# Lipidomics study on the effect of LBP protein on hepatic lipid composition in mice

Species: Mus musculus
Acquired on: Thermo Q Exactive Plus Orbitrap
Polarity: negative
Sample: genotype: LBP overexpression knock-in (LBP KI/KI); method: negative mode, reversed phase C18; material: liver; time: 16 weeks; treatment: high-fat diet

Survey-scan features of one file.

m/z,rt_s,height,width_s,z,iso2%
1398.802,510,2.0e5,6,1,-
898.478,510,1.5e5,7,1,-
944.559,510,1.3e5,7,-,-
966.467,510,7.1e4,6,1,-
214.952,510,4.7e4,15,-,-
735.451,510,4.7e4,21,-,-
279.855,510,3.9e4,22,-,-
646.853,510,3.7e4,12,-,-
398.852,510,3.6e4,8,-,-
841.517,511,2.7e5,6,1,-
909.504,511,1.2e5,6,-,-
784.508,511,6.9e4,8,-,-
977.490,511,6.4e4,6,-,-
308.914,511,6.3e4,34,-,-
946.561,511,5.5e4,10,-,-
380.269,511,3.6e4,13,-,-
736.488,512,2.5e5,7,-,-
838.556,512,2.3e5,8,1,-
897.545,512,8.3e4,7,-,-
498.913,512,4.2e4,21,-,-
281.174,512,4.2e4,37,-,-
341.267,512,3.9e4,19,-,-
883.515,514,2.6e5,5,1,-
566.834,514,6.4e4,40,-,-
724.869,514,4.8e4,19,-,-
217.106,514,4.4e4,17,-,-
692.852,514,4.4e4,8,-,-
618.846,514,4.2e4,19,-,-
455.099,514,3.8e4,22,-,-
385.936,514,3.6e4,21,-,-
1004.502,515,1.7e5,5,-,-
1072.491,515,8.3e4,5,-,-
656.882,515,6.8e4,33,-,-
952.503,515,6.6e4,8,-,-
430.925,515,6.1e4,28,-,-
926.487,515,6.0e4,6,-,-
796.509,516,1.6e5,5,-,-
745.478,516,1.2e5,14,-,-
747.491,516,5.4e4,8,-,-
810.524,516,4.9e4,7,-,-
